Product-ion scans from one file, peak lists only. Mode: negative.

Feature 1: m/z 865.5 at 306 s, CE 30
70.8   28.20
77.0   27.10
303.5   97.46
327.2   100.00
333.7   27.73
495.8   28.08
541.2   30.10
628.2   28.39
632.6   27.95
865.5   48.83

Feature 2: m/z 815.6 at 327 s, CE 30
102.7   12.33
113.0   100.00
114.8   12.40
237.0   12.63
303.5   12.16
303.5   12.67
337.8   12.62
502.7   13.43
640.9   12.88
676.5   12.48

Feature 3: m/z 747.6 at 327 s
747.6   100.00

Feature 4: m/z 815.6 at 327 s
144.9   7.48
159.0   10.53
183.0   4.41
567.3   8.00
747.6   100.00
748.6   43.97
749.6   11.72
815.6   5.31

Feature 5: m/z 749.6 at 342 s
749.6   100.00

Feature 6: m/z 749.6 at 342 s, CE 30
69.0   6.29
79.0   100.00
163.3   5.51
168.0   64.40
190.8   5.49
287.5   5.29
303.5   16.33
303.5   7.48
349.6   5.57
689.6   59.13

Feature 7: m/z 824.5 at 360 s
824.5   100.00

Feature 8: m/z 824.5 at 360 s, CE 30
79.0   30.54
255.2   100.00
301.2   78.08
303.5   35.84
303.5   33.33
303.5   34.23
303.5   43.58
303.5   74.17
764.5   93.99
764.5   46.07

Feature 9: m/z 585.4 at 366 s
585.4   100.00

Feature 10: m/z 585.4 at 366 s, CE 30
62.0   25.10
113.0   20.13
303.5   81.01
303.5   23.71
303.5   25.07
303.5   81.05
303.5   24.10
303.5   66.16
303.5   31.69
585.4   100.00

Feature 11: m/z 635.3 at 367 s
635.3   100.00

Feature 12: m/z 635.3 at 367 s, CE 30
62.0   8.39
69.0   69.87
93.4   7.97
113.0   100.00
215.1   8.21
303.5   11.79
303.5   14.87
303.5   24.18
355.0   8.03
460.4   7.97

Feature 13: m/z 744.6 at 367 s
134.9   76.95
136.9   24.91
144.9   28.52
159.0   100.00
511.3   22.35
555.3   33.13
567.3   46.14
583.3   21.09
585.4   28.86
635.3   28.88

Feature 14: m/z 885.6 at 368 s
885.6   100.00

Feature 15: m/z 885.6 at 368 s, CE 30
71.5   41.65
79.0   58.15
241.0   45.53
283.3   100.00
303.2   53.47
303.5   53.42
303.5   66.94
546.0   40.50
723.8   39.92
885.5   76.56

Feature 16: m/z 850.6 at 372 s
134.9   26.15
144.9   41.53
159.0   100.00
183.0   19.53
277.2   20.81
555.3   33.72
567.3   28.71
583.3   18.97
585.4   21.50
850.6   22.42

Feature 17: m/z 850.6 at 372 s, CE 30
62.9   54.10
281.2   61.18
301.2   100.00
303.5   91.75
307.1   50.00
359.7   50.20
512.6   50.63
576.2   50.49
746.4   50.78
790.5   79.69

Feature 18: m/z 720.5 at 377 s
720.5   100.00

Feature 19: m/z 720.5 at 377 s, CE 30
79.0   27.44
140.8   16.22
257.2   18.23
301.2   52.73
303.5   65.48
303.5   87.35
303.5   22.13
303.5   100.00
303.5   21.92
720.5   25.42

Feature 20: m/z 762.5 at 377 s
762.5   100.00

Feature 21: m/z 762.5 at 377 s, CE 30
68.1   14.92
69.0   15.05
107.8   16.56
255.2   49.71
283.2   28.83
303.5   76.42
303.5   100.00
327.2   43.04
422.6   14.59
762.5   26.86

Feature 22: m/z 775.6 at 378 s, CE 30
64.1   26.90
71.4   27.88
79.0   100.00
168.0   79.69
303.5   27.39
303.5   71.73
303.5   27.83
303.5   80.22
634.1   27.95
715.6   61.13

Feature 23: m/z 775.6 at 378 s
144.9   40.16
159.0   100.00
183.0   21.51
555.3   28.71
567.3   20.53
720.5   73.44
721.5   33.62
762.5   97.27
763.5   46.41
775.6   30.96

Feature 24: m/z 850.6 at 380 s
850.6   100.00

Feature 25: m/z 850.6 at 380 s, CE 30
95.5   20.58
255.2   81.54
303.5   27.42
303.5   100.00
303.5   24.08
303.5   61.91
327.2   29.76
421.6   20.78
682.8   21.12
790.5   62.01

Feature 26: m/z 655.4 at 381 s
655.4   100.00

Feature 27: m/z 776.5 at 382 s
776.5   100.00

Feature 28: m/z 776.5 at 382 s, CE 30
68.8   9.49
79.0   17.86
168.0   11.90
253.2   100.00
255.2   81.35
303.5   10.54
303.5   25.85
303.5   55.71
716.5   32.81
753.7   10.18

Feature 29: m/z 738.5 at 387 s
738.5   100.00

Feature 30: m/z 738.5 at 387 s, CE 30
255.2   68.80
303.2   100.00
303.2   16.22
303.5   47.44
303.5   84.57
303.5   21.63
303.5   29.35
303.5   32.54
380.6   16.37
738.5   34.57

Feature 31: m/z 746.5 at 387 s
746.5   100.00

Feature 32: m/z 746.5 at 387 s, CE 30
73.9   12.85
177.5   13.06
247.3   14.31
301.2   15.49
303.5   13.92
303.5   100.00
382.8   13.87
632.8   17.97
636.0   13.51
746.5   14.42

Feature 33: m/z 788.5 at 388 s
788.5   100.00

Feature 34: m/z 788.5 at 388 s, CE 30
62.9   14.05
95.5   15.33
96.4   14.53
163.3   14.15
186.0   14.65
281.2   30.91
303.5   19.63
303.5   100.00
327.2   14.69
788.5   17.48

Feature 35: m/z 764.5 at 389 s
764.5   100.00

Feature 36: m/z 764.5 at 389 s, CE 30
241.2   84.91
255.2   100.00
303.5   18.93
303.5   23.69
303.5   84.03
303.5   18.09
303.5   16.22
329.2   17.48
704.5   45.36
704.5   16.21

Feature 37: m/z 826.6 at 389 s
826.6   100.00

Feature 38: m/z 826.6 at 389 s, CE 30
79.0   17.86
168.0   12.93
255.2   94.78
259.2   11.60
303.2   100.00
303.5   21.15
303.5   13.26
303.5   22.23
303.5   25.95
766.5   54.10

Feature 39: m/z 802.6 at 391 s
802.6   100.00

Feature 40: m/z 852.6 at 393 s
852.6   100.00

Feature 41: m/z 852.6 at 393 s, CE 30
255.2   100.00
303.5   28.15
303.5   37.21
303.5   34.67
303.5   27.59
303.6   29.54
329.2   66.21
450.9   24.44
792.6   36.87
792.6   50.20

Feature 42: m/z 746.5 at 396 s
746.5   100.00

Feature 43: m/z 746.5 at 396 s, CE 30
59.0   18.71
79.0   37.70
140.0   20.10
283.2   35.35
303.5   23.39
303.5   53.12
303.5   22.18
327.2   100.00
436.3   19.58
746.5   54.54

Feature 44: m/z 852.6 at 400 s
852.6   100.00

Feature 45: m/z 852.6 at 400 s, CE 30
281.2   79.44
283.3   58.06
301.2   35.45
303.2   100.00
303.5   27.83
303.5   84.57
303.5   19.19
303.5   47.92
303.5   21.06
792.6   67.53

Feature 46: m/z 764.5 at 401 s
764.5   100.00

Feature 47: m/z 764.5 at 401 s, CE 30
281.2   67.87
283.3   45.61
301.2   47.66
303.2   78.76
303.5   31.84
303.5   43.12
303.5   100.00
303.5   79.79
303.5   38.72
764.5   43.04

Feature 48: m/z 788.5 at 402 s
144.9   35.67
159.0   100.00
183.0   24.77
411.2   24.74
567.3   26.71
583.3   35.67
639.4   24.79
764.5   75.73
765.5   35.38
788.5   32.30

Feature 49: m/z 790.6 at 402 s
790.6   100.00

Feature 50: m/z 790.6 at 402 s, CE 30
163.3   19.96
255.2   37.13
267.2   49.46
281.2   24.43
303.5   100.00
303.5   30.18
303.5   21.02
329.2   18.13
551.7   20.59
730.5   19.01

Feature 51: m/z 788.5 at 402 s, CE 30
79.0   44.87
117.4   24.77
153.0   29.96
283.3   52.83
303.5   100.00
303.5   29.81
303.5   79.00
303.5   28.78
303.5   40.38
742.6   25.44

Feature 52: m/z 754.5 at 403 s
144.9   38.21
159.0   100.00
183.0   24.38
277.2   23.54
511.3   23.46
555.3   23.57
583.3   36.84
639.4   23.97
722.5   25.71
754.5   36.65

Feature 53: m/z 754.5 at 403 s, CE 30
74.2   14.38
113.0   14.84
303.2   28.76
303.5   27.44
303.5   18.18
303.5   25.95
303.5   100.00
440.1   14.97
754.5   20.81
754.5   19.56

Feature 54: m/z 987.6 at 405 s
987.6   100.00

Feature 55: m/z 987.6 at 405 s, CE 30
68.8   67.48
80.8   65.72
129.1   69.04
138.0   66.06
195.5   64.01
205.2   100.00
238.7   65.04
296.8   70.65
303.5   96.83
330.6   69.19

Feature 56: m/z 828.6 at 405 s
828.6   100.00

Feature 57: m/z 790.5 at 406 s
790.5   100.00

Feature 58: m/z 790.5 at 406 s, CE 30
71.1   19.54
107.8   20.40
238.3   19.41
273.7   20.53
303.2   36.79
303.5   100.00
477.3   20.85
634.8   19.93
654.0   21.22
722.5   22.34

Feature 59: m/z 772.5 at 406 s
772.5   100.00

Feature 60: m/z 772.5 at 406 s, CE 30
65.6   16.37
115.9   16.96
283.2   21.01
303.5   35.64
303.5   91.21
303.5   22.95
303.5   100.00
303.5   55.52
327.2   33.11
772.5   18.35

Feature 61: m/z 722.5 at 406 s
722.5   100.00

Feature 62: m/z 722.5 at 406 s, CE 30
79.0   21.72
140.0   12.73
196.0   7.76
259.2   7.50
303.2   100.00
303.5   12.28
303.5   15.86
303.5   14.34
436.3   10.93
722.5   37.89

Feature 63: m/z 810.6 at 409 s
810.6   100.00

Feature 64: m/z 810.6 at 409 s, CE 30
79.0   25.56
194.0   17.14
303.2   100.00
303.5   35.89
303.5   56.98
303.5   92.19
303.5   47.66
303.5   75.63
750.5   19.35
750.5   63.57

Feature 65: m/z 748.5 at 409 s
748.5   100.00

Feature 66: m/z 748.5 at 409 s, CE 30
79.0   21.69
303.5   14.44
303.5   12.09
303.5   47.07
303.5   12.99
303.5   53.37
303.5   52.20
303.5   12.71
329.2   100.00
748.5   44.80

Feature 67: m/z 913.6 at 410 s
913.6   100.00

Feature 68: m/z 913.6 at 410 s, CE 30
68.9   37.72
71.0   39.67
107.8   40.41
171.1   41.99
223.8   40.14
254.3   39.94
257.2   100.00
303.5   46.97
632.0   42.19
913.6   48.80

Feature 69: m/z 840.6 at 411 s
840.6   100.00

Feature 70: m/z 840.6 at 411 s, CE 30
68.8   24.98
145.4   27.17
237.9   23.89
303.2   24.30
303.5   61.47
303.5   27.25
303.5   100.00
476.7   21.86
628.0   23.17
765.8   24.35

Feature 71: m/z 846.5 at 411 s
846.5   100.00

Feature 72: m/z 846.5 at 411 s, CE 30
68.9   9.52
113.0   100.00
122.6   9.39
165.8   9.45
303.5   9.62
303.5   14.03
534.0   9.39
567.1   9.48
694.4   9.33
818.1   10.00

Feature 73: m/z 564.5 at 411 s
564.5   100.00

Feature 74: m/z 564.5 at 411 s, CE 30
74.1   21.25
122.6   21.64
140.8   23.65
299.2   21.22
303.5   100.00
303.5   59.33
303.5   69.43
303.5   38.96
345.1   21.68
474.7   24.17

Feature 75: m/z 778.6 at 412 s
778.6   100.00

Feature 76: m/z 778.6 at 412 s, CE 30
79.0   4.04
255.2   100.00
303.5   4.64
303.5   7.31
303.5   6.82
303.5   6.91
303.5   5.82
303.5   4.85
718.5   30.47

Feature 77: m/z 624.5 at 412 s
144.9   24.83
159.0   100.00
183.0   25.39
277.2   24.46
411.2   26.98
511.3   22.97
564.5   53.17
567.3   21.74
583.3   28.78
624.5   48.58

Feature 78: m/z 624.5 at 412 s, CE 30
59.8   69.38
61.1   65.38
65.8   77.69
71.4   70.21
107.1   65.43
158.9   71.58
303.5   100.00
303.5   80.86
375.3   78.71
378.1   64.79

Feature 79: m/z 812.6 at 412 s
812.6   100.00

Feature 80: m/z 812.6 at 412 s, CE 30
94.3   29.49
107.8   36.01
266.3   29.15
303.2   52.34
303.5   33.84
303.5   48.02
303.5   100.00
485.8   30.57
710.0   29.25
752.6   52.64

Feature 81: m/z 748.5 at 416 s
748.5   100.00

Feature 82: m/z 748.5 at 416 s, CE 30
59.0   10.25
79.0   18.54
303.2   100.00
303.5   16.50
303.5   19.87
303.5   30.03
303.5   32.57
303.5   26.51
303.5   14.84
748.5   33.52

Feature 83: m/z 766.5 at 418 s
159.0   49.10
583.3   26.49
599.2   13.75
627.3   13.61
639.4   17.83
716.5   31.37
717.5   14.11
748.5   100.00
749.5   49.07
766.5   16.26

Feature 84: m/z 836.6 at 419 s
836.6   100.00

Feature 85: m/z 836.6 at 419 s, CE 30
65.9   46.58
71.8   46.14
107.8   55.32
140.8   48.07
202.1   45.80
290.5   48.14
303.2   100.00
303.5   53.52
511.7   46.75
776.6   69.24

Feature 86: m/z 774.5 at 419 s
774.5   100.00

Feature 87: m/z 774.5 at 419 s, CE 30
79.0   23.07
82.8   14.71
122.6   14.93
303.5   37.52
303.5   85.60
303.5   100.00
303.5   50.68
329.2   46.00
581.3   15.01
774.5   24.60

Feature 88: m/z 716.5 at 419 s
716.5   100.00

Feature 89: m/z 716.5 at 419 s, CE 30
63.3   12.45
92.3   12.98
107.8   13.82
202.9   13.31
207.7   12.63
255.2   60.69
281.2   100.00
303.5   84.91
303.5   77.49
716.5   26.32

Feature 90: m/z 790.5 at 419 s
790.5   100.00

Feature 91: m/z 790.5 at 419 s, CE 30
79.0   31.88
140.0   30.40
283.2   40.70
283.3   100.00
303.5   71.78
303.5   82.91
303.5   87.55
327.2   84.86
790.5   34.23
790.5   58.50

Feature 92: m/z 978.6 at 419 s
978.6   100.00

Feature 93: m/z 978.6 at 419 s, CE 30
135.4   20.10
187.7   20.32
191.6   19.69
303.5   100.00
303.5   26.12
303.5   34.64
534.1   21.47
767.5   22.31
972.0   20.72
972.6   21.46

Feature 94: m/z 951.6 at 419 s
951.6   100.00

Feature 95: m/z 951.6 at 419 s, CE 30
95.5   15.73
122.6   15.55
303.5   35.79
303.5   53.22
303.5   78.17
303.5   100.00
303.5   83.15
303.5   53.71
303.5   37.11
759.5   15.58

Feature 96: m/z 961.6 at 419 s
961.6   100.00

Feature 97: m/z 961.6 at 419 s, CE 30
69.0   14.93
277.2   24.78
303.5   100.00
303.5   22.11
303.5   15.19
369.9   14.06
591.7   14.25
635.6   14.10
795.9   13.95
915.6   31.42

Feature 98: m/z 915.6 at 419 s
915.6   100.00

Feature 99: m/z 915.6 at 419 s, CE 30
83.0   31.91
205.2   32.08
277.2   100.00
303.5   69.73
303.5   72.36
303.5   68.46
303.5   56.05
303.5   40.16
915.6   71.73
915.6   54.69

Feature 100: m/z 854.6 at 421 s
854.6   100.00

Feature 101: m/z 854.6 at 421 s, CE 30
69.0   16.93
255.2   28.20
303.5   15.25
303.5   100.00
303.5   16.94
304.3   14.59
309.0   14.34
331.3   29.59
775.8   14.06
794.6   20.30

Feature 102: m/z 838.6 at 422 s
838.6   100.00

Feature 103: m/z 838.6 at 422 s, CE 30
95.5   17.70
303.2   31.88
303.5   100.00
303.5   22.89
303.5   25.22
303.5   31.30
340.6   18.32
534.6   18.23
636.4   18.59
778.6   31.81

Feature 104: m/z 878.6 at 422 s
878.6   100.00

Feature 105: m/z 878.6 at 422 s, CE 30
245.3   19.75
283.3   50.59
303.5   22.44
303.5   29.54
303.5   61.18
303.5   100.00
327.2   28.30
587.8   21.88
818.6   31.18
818.6   48.90

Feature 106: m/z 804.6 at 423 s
804.6   100.00

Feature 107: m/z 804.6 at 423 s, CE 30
79.0   11.83
168.0   7.39
255.2   85.16
281.2   100.00
303.5   8.94
303.5   23.35
303.5   21.22
303.5   18.15
303.5   11.07
744.6   46.66

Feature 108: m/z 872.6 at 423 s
159.0   11.52
511.3   5.80
583.3   11.65
639.4   8.01
736.5   7.93
804.6   100.00
805.6   47.31
806.6   12.85
838.6   8.18
854.6   6.19

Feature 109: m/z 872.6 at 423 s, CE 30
68.8   11.84
82.9   13.07
95.5   13.21
99.4   11.68
100.4   11.66
112.0   11.90
113.0   100.00
303.5   15.91
739.1   11.69
766.3   11.75

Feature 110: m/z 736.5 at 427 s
736.5   100.00

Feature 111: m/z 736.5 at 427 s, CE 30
303.2   63.28
303.5   28.30
303.5   100.00
303.5   31.47
303.5   86.04
303.5   87.50
303.5   26.03
319.9   21.45
358.4   18.04
736.5   31.01

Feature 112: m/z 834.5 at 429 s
834.5   100.00

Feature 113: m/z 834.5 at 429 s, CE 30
61.7   51.42
176.0   48.83
283.3   71.04
285.6   49.27
303.2   70.41
303.5   50.24
303.5   62.99
303.5   53.56
766.5   100.00
796.1   50.34

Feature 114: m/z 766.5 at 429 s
766.5   100.00

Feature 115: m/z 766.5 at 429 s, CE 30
79.0   14.92
140.0   14.66
259.2   9.77
283.3   76.81
303.2   100.00
303.5   30.15
303.5   13.85
303.5   8.38
303.5   22.72
766.5   47.95

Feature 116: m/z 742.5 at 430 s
742.5   100.00

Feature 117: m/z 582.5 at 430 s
582.5   100.00

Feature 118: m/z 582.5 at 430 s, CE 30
71.3   17.93
122.6   18.02
303.5   25.42
303.5   52.78
303.5   49.44
303.5   26.42
303.5   79.64
303.5   100.00
303.5   27.81
303.5   20.45
